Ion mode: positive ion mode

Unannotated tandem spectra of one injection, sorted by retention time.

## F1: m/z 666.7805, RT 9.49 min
|mass|abundance (%)|
|---|---|
|83.086|22|
|117.090|38|
|175.133|32|
|217.105|27|
|231.153|20|
|317.132|22|
|333.181|22|
|335.188|22|
|357.277|20|
|366.974|22|
|495.270|25|
|540.613|26|
|551.603|23|
|626.897|20|
|648.107|33|
|663.460|26|
|664.454|24|
|666.783|100|

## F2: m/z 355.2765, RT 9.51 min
|mass|abundance (%)|
|---|---|
|99.078|8|
|123.040|7|
|126.048|6|
|163.078|11|
|186.115|7|
|195.066|6|
|253.143|5|
|261.139|9|
|294.117|9|
|299.179|9|
|353.148|6|
|353.176|6|
|353.219|10|
|353.359|6|
|355.281|100|

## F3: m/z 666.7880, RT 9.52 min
|mass|abundance (%)|
|---|---|
|175.125|19|
|233.182|22|
|243.162|22|
|251.131|19|
|273.192|31|
|409.254|19|
|496.316|24|
|497.321|19|
|551.402|19|
|553.875|20|
|563.404|19|
|608.391|22|
|621.393|21|
|648.766|27|
|662.391|24|
|664.462|52|
|664.814|22|
|666.785|100|

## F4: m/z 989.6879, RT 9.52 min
|mass|abundance (%)|
|---|---|
|260.935|9|
|285.811|9|
|309.281|9|
|311.065|8|
|379.253|10|
|597.384|10|
|662.495|8|
|767.531|8|
|840.772|9|
|904.005|9|
|904.564|10|
|911.662|11|
|932.161|11|
|961.167|10|
|987.661|13|
|987.704|18|
|987.844|10|
|989.689|100|

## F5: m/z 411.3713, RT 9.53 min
|mass|abundance (%)|
|---|---|
|95.087|67|
|97.068|100|
|107.084|69|
|124.043|49|
|127.041|53|
|140.141|58|
|182.888|47|
|223.098|60|
|254.193|56|
|257.031|51|
|265.105|53|
|275.278|58|
|280.169|76|
|295.155|44|
|341.199|71|
|409.087|71|
|409.200|47|
|409.272|51|

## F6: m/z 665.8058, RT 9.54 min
|mass|abundance (%)|
|---|---|
|81.032|48|
|115.076|45|
|282.229|45|
|283.129|52|
|313.195|48|
|325.218|100|
|332.235|60|
|342.218|65|
|361.223|50|
|389.274|89|
|495.261|65|
|552.326|65|
|563.394|48|
|563.856|48|
|648.672|47|
|660.774|52|
|663.418|53|
|663.498|53|

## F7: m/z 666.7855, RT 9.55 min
|mass|abundance (%)|
|---|---|
|99.075|24|
|109.036|25|
|138.100|22|
|244.160|25|
|295.196|25|
|383.145|24|
|400.744|26|
|425.014|22|
|439.208|29|
|458.337|33|
|466.292|25|
|585.338|22|
|604.331|25|
|618.366|25|
|627.443|26|
|659.989|27|
|662.779|30|
|666.781|100|

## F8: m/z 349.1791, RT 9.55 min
|mass|abundance (%)|
|---|---|
|264.889|41|
|281.055|29|
|288.122|27|
|299.042|24|
|333.191|24|
|334.215|24|
|347.167|100|
|347.215|32|

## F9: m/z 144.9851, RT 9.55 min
|mass|abundance (%)|
|---|---|
|86.048|5|
|87.095|4|
|121.965|100|
|122.968|8|
|131.963|14|

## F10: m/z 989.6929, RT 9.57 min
|mass|abundance (%)|
|---|---|
|131.084|7|
|273.205|9|
|284.802|8|
|309.281|11|
|659.913|10|
|760.542|8|
|773.518|7|
|779.953|8|
|905.110|9|
|908.580|10|
|984.912|9|
|985.660|9|
|986.712|8|
|986.959|8|
|987.180|14|
|987.613|9|
|987.716|8|
|989.684|100|

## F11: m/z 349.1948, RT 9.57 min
|mass|abundance (%)|
|---|---|
|207.061|47|
|318.180|71|
|347.166|63|
|347.195|100|

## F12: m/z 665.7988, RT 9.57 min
|mass|abundance (%)|
|---|---|
|87.088|36|
|117.089|40|
|119.079|40|
|139.145|46|
|157.101|44|
|242.094|33|
|305.871|55|
|380.235|45|
|447.293|36|
|487.327|43|
|495.268|49|
|516.350|44|
|552.342|35|
|578.451|52|
|633.250|35|
|648.656|38|
|662.479|52|
|663.472|100|

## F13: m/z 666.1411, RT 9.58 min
|mass|abundance (%)|
|---|---|
|186.124|37|
|205.200|31|
|242.146|35|
|244.169|35|
|247.828|37|
|301.190|35|
|306.215|36|
|325.219|38|
|385.239|34|
|402.948|37|
|495.271|34|
|551.335|33|
|607.383|43|
|646.635|35|
|660.122|34|
|663.446|100|
|663.973|36|
|664.451|53|

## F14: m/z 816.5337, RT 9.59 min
|mass|abundance (%)|
|---|---|
|100.083|17|
|115.073|31|
|117.090|17|
|135.005|17|
|177.126|17|
|233.179|17|
|307.264|21|
|341.218|22|
|361.913|17|
|409.782|19|
|552.359|19|
|671.452|24|
|760.995|17|
|813.089|20|
|813.633|31|
|814.565|100|
|814.865|24|
|816.535|81|

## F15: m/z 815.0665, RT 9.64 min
|mass|abundance (%)|
|---|---|
|213.156|11|
|248.164|13|
|267.158|11|
|302.205|17|
|342.904|12|
|357.230|14|
|402.236|12|
|728.488|22|
|729.500|15|
|811.089|12|
|811.560|19|
|811.640|20|
|812.039|35|
|812.559|20|
|812.625|12|
|813.122|19|
|813.391|12|
|815.078|100|

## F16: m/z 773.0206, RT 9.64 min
|mass|abundance (%)|
|---|---|
|117.089|16|
|153.062|13|
|173.175|11|
|182.094|15|
|253.193|11|
|545.541|11|
|663.442|12|
|666.323|12|
|715.453|14|
|731.456|14|
|735.574|11|
|737.899|18|
|743.563|12|
|769.558|28|
|770.220|13|
|770.530|17|
|770.619|12|
|773.017|100|

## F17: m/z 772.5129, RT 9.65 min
|mass|abundance (%)|
|---|---|
|117.090|10|
|307.259|10|
|308.983|7|
|343.238|8|
|369.189|7|
|485.277|7|
|602.483|6|
|687.476|6|
|717.464|9|
|768.492|6|
|768.573|11|
|769.028|13|
|769.585|15|
|770.031|15|
|770.484|10|
|770.521|12|
|770.573|12|
|772.515|100|

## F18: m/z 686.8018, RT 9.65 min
|mass|abundance (%)|
|---|---|
|115.081|17|
|124.079|12|
|158.131|14|
|175.142|23|
|185.117|15|
|223.094|14|
|244.167|25|
|271.124|21|
|309.286|12|
|319.184|15|
|383.193|13|
|402.135|12|
|569.395|16|
|605.439|13|
|679.139|14|
|683.472|14|
|684.953|47|
|686.793|100|

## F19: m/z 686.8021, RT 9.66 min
|mass|abundance (%)|
|---|---|
|145.110|7|
|169.088|11|
|243.170|8|
|282.188|7|
|314.195|8|
|361.213|10|
|403.243|24|
|403.384|11|
|427.263|7|
|527.022|7|
|670.965|7|
|682.966|9|
|683.484|11|
|683.994|11|
|684.466|23|
|684.813|8|
|684.947|10|
|686.806|100|

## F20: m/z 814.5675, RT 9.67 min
|mass|abundance (%)|
|---|---|
|99.082|9|
|286.860|7|
|287.191|8|
|325.221|7|
|397.285|7|
|499.387|6|
|700.828|7|
|728.496|25|
|728.989|15|
|805.888|7|
|810.546|8|
|810.589|13|
|811.555|12|
|812.040|8|
|812.547|10|
|812.617|15|
|813.048|14|
|814.575|100|

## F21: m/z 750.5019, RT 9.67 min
|mass|abundance (%)|
|---|---|
|166.092|10|
|262.900|8|
|283.115|9|
|305.168|8|
|393.264|10|
|403.140|8|
|446.299|9|
|466.979|8|
|621.423|8|
|720.004|10|
|737.093|8|
|740.015|8|
|742.123|14|
|746.814|8|
|747.547|21|
|748.446|9|
|748.529|17|
|750.502|100|

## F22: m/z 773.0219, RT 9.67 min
|mass|abundance (%)|
|---|---|
|160.141|9|
|227.233|9|
|265.139|12|
|350.197|9|
|485.286|18|
|525.850|10|
|607.381|10|
|636.449|9|
|662.474|9|
|690.467|10|
|708.738|10|
|718.170|10|
|758.214|9|
|765.360|12|
|769.561|22|
|770.578|8|
|771.053|11|
|773.015|100|

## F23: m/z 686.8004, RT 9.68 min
|mass|abundance (%)|
|---|---|
|83.087|6|
|117.094|6|
|137.109|6|
|140.101|6|
|186.120|9|
|247.832|10|
|267.179|5|
|273.187|9|
|574.113|5|
|604.722|6|
|628.764|6|
|660.719|5|
|682.974|6|
|684.200|5|
|684.451|26|
|684.645|6|
|684.971|12|
|686.799|100|

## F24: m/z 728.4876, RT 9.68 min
|mass|abundance (%)|
|---|---|
|133.099|12|
|153.090|9|
|307.274|12|
|397.179|9|
|403.249|11|
|561.901|9|
|627.521|9|
|685.455|10|
|724.496|28|
|724.821|12|
|725.298|11|
|725.525|17|
|725.984|21|
|726.463|15|
|726.739|10|
|726.791|10|
|726.982|9|
|728.492|100|

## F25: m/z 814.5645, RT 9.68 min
|mass|abundance (%)|
|---|---|
|267.152|11|
|305.868|10|
|554.376|10|
|612.917|10|
|728.489|15|
|728.979|21|
|757.502|10|
|795.534|11|
|795.983|11|
|811.272|11|
|811.572|21|
|811.813|15|
|811.854|10|
|812.076|15|
|812.196|14|
|812.546|19|
|812.574|17|
|814.573|100|

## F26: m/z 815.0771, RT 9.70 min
|mass|abundance (%)|
|---|---|
|184.892|12|
|407.010|8|
|408.779|11|
|467.792|8|
|496.843|8|
|655.622|9|
|699.483|9|
|707.277|10|
|728.985|8|
|729.482|11|
|774.175|10|
|811.048|10|
|811.299|9|
|811.351|10|
|811.552|19|
|812.079|9|
|812.619|9|
|815.074|100|

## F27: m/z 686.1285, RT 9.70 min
|mass|abundance (%)|
|---|---|
|99.044|23|
|99.077|14|
|123.034|12|
|175.135|17|
|226.149|12|
|239.225|14|
|253.139|14|
|331.227|11|
|519.030|14|
|575.528|13|
|619.482|11|
|640.975|15|
|682.486|11|
|683.532|21|
|683.948|15|
|684.458|59|
|684.532|25|
|686.132|100|

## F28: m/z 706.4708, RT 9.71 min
|mass|abundance (%)|
|---|---|
|173.060|9|
|247.829|11|
|273.182|10|
|293.238|15|
|313.171|10|
|358.821|11|
|374.163|8|
|388.919|9|
|678.429|15|
|687.136|9|
|702.653|8|
|703.125|11|
|703.279|9|
|703.430|8|
|703.509|17|
|704.485|14|
|704.521|11|
|706.474|100|

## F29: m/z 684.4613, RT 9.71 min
|mass|abundance (%)|
|---|---|
|81.072|19|
|99.082|15|
|175.133|16|
|265.127|17|
|294.997|14|
|380.242|16|
|381.248|19|
|403.246|18|
|404.227|16|
|507.288|15|
|679.763|17|
|679.804|16|
|681.346|17|
|681.553|19|
|681.639|15|
|681.992|15|
|682.450|16|
|684.464|100|

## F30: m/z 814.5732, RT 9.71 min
|mass|abundance (%)|
|---|---|
|117.091|8|
|147.900|7|
|344.897|10|
|411.255|8|
|438.302|9|
|562.368|7|
|621.427|8|
|645.516|7|
|688.809|9|
|728.470|10|
|728.992|17|
|795.600|8|
|811.053|18|
|811.315|6|
|811.574|15|
|812.602|13|
|812.889|9|
|814.570|100|

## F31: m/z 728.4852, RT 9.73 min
|mass|abundance (%)|
|---|---|
|133.098|11|
|184.141|11|
|199.089|15|
|223.096|10|
|294.161|14|
|311.294|10|
|435.201|10|
|493.302|11|
|530.310|9|
|570.417|13|
|588.346|9|
|685.434|26|
|708.541|9|
|725.539|15|
|725.971|12|
|726.194|11|
|726.374|13|
|728.492|100|

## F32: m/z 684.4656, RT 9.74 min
|mass|abundance (%)|
|---|---|
|221.053|13|
|244.171|24|
|261.141|14|
|273.182|13|
|306.221|12|
|309.218|15|
|309.285|15|
|371.233|11|
|410.280|16|
|474.293|13|
|498.103|14|
|525.344|15|
|563.369|12|
|677.114|12|
|681.521|24|
|682.093|13|
|682.472|20|
|684.459|100|

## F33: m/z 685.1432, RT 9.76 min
|mass|abundance (%)|
|---|---|
|167.929|64|
|186.117|59|
|244.168|60|
|283.255|50|
|307.247|52|
|323.151|62|
|331.203|67|
|349.208|55|
|359.218|67|
|367.248|79|
|511.340|57|
|527.368|71|
|545.368|59|
|602.803|59|
|664.635|55|
|681.417|100|
|682.772|59|
|683.520|57|

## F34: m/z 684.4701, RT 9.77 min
|mass|abundance (%)|
|---|---|
|117.095|100|
|135.118|56|
|181.090|54|
|190.900|59|
|248.164|63|
|341.123|51|
|363.230|71|
|379.169|51|
|380.241|73|
|429.276|80|
|505.335|56|
|563.409|59|
|601.388|54|
|612.405|95|
|632.924|61|
|649.630|56|
|667.638|53|
|681.441|75|

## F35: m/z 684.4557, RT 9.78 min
|mass|abundance (%)|
|---|---|
|99.062|32|
|117.092|37|
|150.999|30|
|186.126|31|
|215.143|41|
|217.082|34|
|325.223|31|
|360.026|30|
|371.985|34|
|383.267|35|
|389.242|31|
|503.314|31|
|603.365|31|
|681.554|31|
|681.787|42|
|682.556|38|
|682.761|44|
|684.456|100|

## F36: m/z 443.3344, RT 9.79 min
|mass|abundance (%)|
|---|---|
|115.959|4|
|136.073|5|
|137.065|8|
|189.047|7|
|197.078|6|
|209.117|6|
|267.155|5|
|268.125|4|
|311.111|7|
|316.996|6|
|372.966|5|
|380.159|4|
|399.985|5|
|440.980|4|
|441.175|5|
|441.312|12|
|441.359|6|
|443.334|100|

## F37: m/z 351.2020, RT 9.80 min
|mass|abundance (%)|
|---|---|
|123.042|5|
|124.036|6|
|133.975|6|
|198.067|8|
|202.981|5|
|217.054|9|
|217.098|7|
|223.096|11|
|235.131|6|
|313.048|6|
|328.958|7|
|333.200|5|
|349.074|9|
|349.182|100|

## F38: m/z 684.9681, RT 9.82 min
|mass|abundance (%)|
|---|---|
|117.093|28|
|186.120|20|
|215.149|20|
|306.204|17|
|313.220|20|
|331.208|19|
|331.230|22|
|359.218|17|
|387.210|18|
|574.376|17|
|632.615|18|
|655.126|20|
|672.418|18|
|679.481|17|
|681.974|21|
|682.481|28|
|683.463|22|
|684.970|100|

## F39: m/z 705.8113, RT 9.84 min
|mass|abundance (%)|
|---|---|
|183.033|15|
|201.074|16|
|214.141|14|
|274.190|11|
|285.846|15|
|372.063|13|
|391.911|14|
|505.329|11|
|641.460|11|
|669.020|12|
|686.807|35|
|687.807|19|
|702.523|23|
|703.509|14|
|703.570|16|
|703.659|14|
|704.018|15|
|705.812|100|

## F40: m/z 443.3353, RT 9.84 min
|mass|abundance (%)|
|---|---|
|140.977|5|
|154.058|4|
|173.086|5|
|239.131|4|
|254.954|5|
|277.142|5|
|297.139|6|
|306.155|4|
|335.155|4|
|377.278|7|
|380.253|7|
|404.237|7|
|440.481|7|
|441.152|6|
|441.198|5|
|441.322|11|
|441.359|20|
|443.333|100|

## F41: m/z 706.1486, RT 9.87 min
|mass|abundance (%)|
|---|---|
|115.072|10|
|173.067|11|
|203.055|17|
|226.956|9|
|282.293|11|
|496.326|12|
|611.908|9|
|675.978|11|
|687.126|13|
|701.786|10|
|702.684|11|
|702.959|15|
|703.434|14|
|703.497|23|
|703.824|10|
|704.022|10|
|704.495|19|
|706.147|100|

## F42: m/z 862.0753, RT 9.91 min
|mass|abundance (%)|
|---|---|
|117.090|9|
|123.077|9|
|308.898|9|
|613.486|11|
|691.787|9|
|779.044|9|
|782.529|14|
|783.021|10|
|801.379|12|
|801.678|10|
|826.539|9|
|857.541|16|
|858.582|14|
|858.861|10|
|859.083|19|
|859.552|19|
|859.593|21|
|862.073|100|

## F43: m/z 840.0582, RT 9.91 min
|mass|abundance (%)|
|---|---|
|157.130|8|
|163.096|9|
|283.264|13|
|438.321|8|
|650.901|10|
|707.776|9|
|747.451|9|
|757.610|9|
|770.511|8|
|812.906|9|
|835.559|13|
|836.562|17|
|837.097|15|
|837.572|16|
|838.057|8|
|838.107|15|
|838.554|9|
|840.063|100|

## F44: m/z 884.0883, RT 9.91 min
|mass|abundance (%)|
|---|---|
|95.089|17|
|148.936|13|
|265.179|14|
|303.185|11|
|309.279|11|
|515.802|13|
|803.929|11|
|804.535|42|
|805.034|18|
|849.588|11|
|872.080|13|
|880.612|24|
|880.947|22|
|881.604|19|
|881.685|12|
|882.084|15|
|882.553|26|
|884.090|100|

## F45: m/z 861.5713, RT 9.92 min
|mass|abundance (%)|
|---|---|
|175.157|7|
|283.125|6|
|309.279|6|
|774.514|6|
|780.505|9|
|782.531|25|
|787.861|6|
|803.815|5|
|814.793|6|
|819.435|5|
|826.441|5|
|827.547|6|
|857.327|7|
|857.575|10|
|858.453|5|
|858.632|8|
|859.599|6|
|861.572|100|

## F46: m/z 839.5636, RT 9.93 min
|mass|abundance (%)|
|---|---|
|186.125|7|
|261.141|10|
|283.260|8|
|309.279|18|
|503.048|6|
|616.716|7|
|620.946|7|
|640.919|7|
|754.965|8|
|789.664|6|
|806.114|8|
|806.550|8|
|836.048|7|
|836.583|10|
|837.040|11|
|837.070|11|
|837.540|8|
|839.561|100|

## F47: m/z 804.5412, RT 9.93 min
|mass|abundance (%)|
|---|---|
|137.096|14|
|264.169|12|
|296.104|11|
|454.983|12|
|533.047|12|
|639.505|17|
|747.844|11|
|776.100|13|
|776.534|13|
|786.540|11|
|800.602|12|
|801.189|11|
|801.534|12|
|802.071|13|
|802.504|13|
|802.545|25|
|803.041|27|
|804.536|100|

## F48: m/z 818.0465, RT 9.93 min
|mass|abundance (%)|
|---|---|
|158.968|11|
|228.818|12|
|248.161|11|
|283.263|11|
|284.281|12|
|309.280|15|
|344.902|14|
|366.202|11|
|408.259|11|
|415.938|12|
|467.311|17|
|681.819|11|
|782.810|15|
|806.555|12|
|814.025|20|
|814.574|15|
|815.500|13|
|818.048|100|

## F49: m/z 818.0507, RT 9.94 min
|mass|abundance (%)|
|---|---|
|102.057|8|
|309.270|11|
|309.292|11|
|365.199|7|
|438.279|8|
|481.371|8|
|649.531|8|
|686.799|7|
|737.479|8|
|795.568|9|
|814.044|9|
|814.539|12|
|814.631|9|
|815.072|12|
|815.207|13|
|815.569|18|
|815.990|7|
|818.049|100|

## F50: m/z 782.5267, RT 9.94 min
|mass|abundance (%)|
|---|---|
|195.153|13|
|224.126|14|
|283.265|26|
|309.279|18|
|316.087|11|
|327.142|11|
|350.820|11|
|355.036|11|
|361.157|13|
|383.008|12|
|426.800|15|
|669.402|14|
|756.520|12|
|778.892|11|
|780.504|35|
|780.769|12|
|781.007|17|
|782.524|100|

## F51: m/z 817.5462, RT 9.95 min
|mass|abundance (%)|
|---|---|
|173.080|6|
|186.137|5|
|247.826|5|
|267.181|10|
|269.191|5|
|283.261|8|
|284.267|6|
|309.152|5|
|309.277|12|
|310.290|6|
|371.244|5|
|494.954|6|
|813.537|17|
|814.031|8|
|814.571|6|
|815.047|5|
|815.563|9|
|817.547|100|

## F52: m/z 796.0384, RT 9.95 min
|mass|abundance (%)|
|---|---|
|109.064|5|
|199.170|5|
|274.179|5|
|309.284|13|
|352.221|5|
|437.238|5|
|525.337|5|
|630.069|6|
|698.453|7|
|782.020|6|
|783.041|5|
|792.037|10|
|792.182|6|
|792.525|5|
|793.525|11|
|794.286|7|
|794.521|8|
|796.039|100|

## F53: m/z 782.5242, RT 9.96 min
|mass|abundance (%)|
|---|---|
|125.030|8|
|249.223|9|
|277.087|8|
|309.291|14|
|336.978|9|
|337.229|8|
|437.005|7|
|615.309|11|
|768.310|9|
|770.519|7|
|771.993|9|
|778.466|8|
|778.851|10|
|779.520|8|
|779.600|12|
|780.514|8|
|780.997|14|
|782.528|100|

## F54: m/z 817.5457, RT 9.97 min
|mass|abundance (%)|
|---|---|
|309.280|8|
|309.307|4|
|310.283|4|
|347.745|4|
|641.435|4|
|658.026|4|
|740.033|5|
|774.018|4|
|778.446|5|
|782.522|10|
|783.018|4|
|783.548|5|
|813.547|7|
|814.808|6|
|815.063|9|
|815.593|14|
|816.032|9|
|817.547|100|

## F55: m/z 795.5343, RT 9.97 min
|mass|abundance (%)|
|---|---|
|81.070|7|
|108.086|7|
|169.097|6|
|171.101|6|
|214.144|7|
|282.826|7|
|283.273|6|
|309.271|6|
|311.298|7|
|754.898|7|
|760.510|11|
|791.509|12|
|791.625|8|
|792.994|8|
|793.063|10|
|793.533|13|
|794.018|7|
|795.536|100|

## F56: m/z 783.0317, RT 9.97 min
|mass|abundance (%)|
|---|---|
|101.063|10|
|117.091|11|
|267.175|10|
|281.140|16|
|307.095|9|
|307.711|8|
|309.278|16|
|310.284|10|
|341.234|10|
|441.313|11|
|671.139|10|
|678.999|8|
|779.414|9|
|780.038|11|
|780.552|13|
|781.013|12|
|781.297|14|
|783.022|100|

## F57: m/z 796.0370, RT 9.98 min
|mass|abundance (%)|
|---|---|
|190.898|2|
|241.243|2|
|309.280|10|
|434.038|3|
|633.518|2|
|652.389|3|
|716.992|5|
|771.065|3|
|791.546|3|
|792.037|3|
|792.552|5|
|793.061|4|
|793.545|3|
|793.571|4|
|794.045|7|
|794.120|4|
|794.519|11|
|796.034|100|

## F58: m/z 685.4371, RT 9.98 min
|mass|abundance (%)|
|---|---|
|108.084|4|
|207.066|4|
|276.975|4|
|345.282|5|
|412.122|4|
|447.288|4|
|463.835|4|
|505.356|5|
|506.315|4|
|536.736|4|
|559.303|4|
|597.308|4|
|637.896|4|
|681.811|4|
|683.115|5|
|683.324|4|
|683.482|9|
|685.439|100|

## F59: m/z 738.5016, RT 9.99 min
|mass|abundance (%)|
|---|---|
|135.116|17|
|165.080|16|
|176.797|16|
|186.115|17|
|209.007|17|
|214.133|20|
|238.124|16|
|244.165|23|
|283.261|26|
|309.283|19|
|353.245|23|
|583.886|22|
|666.503|25|
|681.815|16|
|735.352|26|
|735.567|21|
|736.472|26|
|738.502|100|

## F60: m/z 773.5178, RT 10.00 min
|mass|abundance (%)|
|---|---|
|283.264|4|
|309.277|9|
|310.286|7|
|487.280|5|
|495.272|4|
|538.937|4|
|545.356|7|
|649.140|4|
|687.952|6|
|739.503|4|
|769.500|6|
|770.027|6|
|770.540|7|
|771.005|6|
|771.054|8|
|771.540|8|
|771.604|8|
|773.519|100|

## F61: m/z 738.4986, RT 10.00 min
|mass|abundance (%)|
|---|---|
|96.920|7|
|137.058|6|
|187.149|7|
|197.034|6|
|265.110|11|
|283.264|7|
|456.388|7|
|527.341|7|
|534.288|7|
|700.469|6|
|703.947|6|
|734.644|6|
|735.995|8|
|736.154|12|
|736.488|19|
|736.673|6|
|736.988|10|
|738.507|100|

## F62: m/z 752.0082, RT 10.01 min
|mass|abundance (%)|
|---|---|
|125.134|4|
|279.123|4|
|309.277|15|
|368.386|5|
|393.309|5|
|419.201|4|
|579.648|4|
|620.089|5|
|696.772|6|
|706.822|5|
|716.481|5|
|731.750|7|
|747.778|5|
|749.495|22|
|749.679|6|
|750.033|11|
|750.399|6|
|752.007|100|

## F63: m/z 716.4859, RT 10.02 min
|mass|abundance (%)|
|---|---|
|99.083|8|
|175.128|7|
|193.137|7|
|240.814|14|
|266.840|12|
|288.892|7|
|353.156|9|
|400.962|9|
|438.777|10|
|439.202|7|
|457.098|8|
|583.406|8|
|603.383|9|
|631.979|8|
|705.445|9|
|714.002|22|
|714.475|14|
|716.482|100|

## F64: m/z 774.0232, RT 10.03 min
|mass|abundance (%)|
|---|---|
|87.038|4|
|121.066|5|
|195.820|6|
|264.181|4|
|272.167|4|
|309.277|7|
|429.273|4|
|435.286|4|
|492.996|4|
|493.345|4|
|607.291|4|
|733.361|4|
|738.495|4|
|770.281|4|
|771.040|11|
|771.630|5|
|772.498|10|
|774.021|100|

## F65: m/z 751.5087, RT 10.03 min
|mass|abundance (%)|
|---|---|
|87.055|7|
|118.090|4|
|233.092|5|
|283.262|8|
|309.278|16|
|310.284|15|
|383.145|7|
|389.257|7|
|709.756|8|
|747.505|10|
|748.029|6|
|748.481|9|
|748.528|9|
|749.021|5|
|749.526|12|
|749.659|5|
|749.832|10|
|751.504|100|

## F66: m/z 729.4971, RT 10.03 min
|mass|abundance (%)|
|---|---|
|685.438|100|
|686.438|53|
|687.438|11|
|688.447|2|
|725.498|3|
|725.827|3|
|726.168|4|
|727.014|2|
|729.490|16|

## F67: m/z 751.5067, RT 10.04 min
|mass|abundance (%)|
|---|---|
|80.947|6|
|87.053|5|
|265.261|5|
|387.177|4|
|439.212|5|
|469.263|4|
|685.443|11|
|686.437|5|
|694.477|4|
|716.471|5|
|716.997|6|
|747.511|5|
|748.002|6|
|748.678|4|
|749.025|9|
|749.530|15|
|749.846|11|
|751.508|100|

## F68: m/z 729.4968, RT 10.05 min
|mass|abundance (%)|
|---|---|
|309.278|2|
|685.436|100|
|686.439|57|
|687.445|9|
|725.487|2|
|725.997|2|
|726.499|3|
|729.497|15|

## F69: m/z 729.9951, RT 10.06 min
|mass|abundance (%)|
|---|---|
|309.283|2|
|685.436|100|
|686.442|64|
|687.444|18|
|688.451|4|
|729.996|21|

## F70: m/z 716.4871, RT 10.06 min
|mass|abundance (%)|
|---|---|
|214.134|6|
|254.022|8|
|283.256|6|
|302.199|6|
|307.318|6|
|309.280|6|
|383.081|6|
|383.144|7|
|384.760|7|
|407.201|8|
|495.278|6|
|505.527|6|
|623.021|7|
|713.510|9|
|714.016|8|
|714.466|10|
|714.540|7|
|716.482|100|

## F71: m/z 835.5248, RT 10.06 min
|mass|abundance (%)|
|---|---|
|173.078|100|
|174.084|8|
|264.179|4|
|317.173|3|
|516.321|3|
|685.451|5|
|699.993|3|
|720.502|4|
|751.502|15|
|751.555|5|
|752.005|15|
|752.509|9|
|753.017|4|
|831.497|5|
|831.567|5|
|832.051|6|
|832.354|4|
|832.889|4|

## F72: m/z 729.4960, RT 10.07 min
|mass|abundance (%)|
|---|---|
|685.324|2|
|685.436|100|
|686.439|56|
|687.443|14|
|688.442|3|
|725.832|3|
|726.159|2|
|726.492|2|
|729.495|22|

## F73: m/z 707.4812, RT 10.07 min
|mass|abundance (%)|
|---|---|
|244.169|7|
|248.174|8|
|267.175|7|
|309.281|11|
|439.207|7|
|447.300|8|
|495.269|9|
|551.327|10|
|553.351|7|
|554.371|7|
|607.394|13|
|608.402|8|
|663.448|20|
|703.986|10|
|705.000|12|
|705.493|13|
|705.817|19|
|707.482|100|

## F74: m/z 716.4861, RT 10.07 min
|mass|abundance (%)|
|---|---|
|162.106|9|
|195.100|8|
|228.145|6|
|266.839|6|
|286.185|7|
|292.678|6|
|309.277|13|
|386.257|7|
|423.257|5|
|439.195|8|
|457.815|5|
|467.285|5|
|577.402|6|
|640.786|5|
|713.578|7|
|714.440|8|
|714.966|5|
|716.490|100|
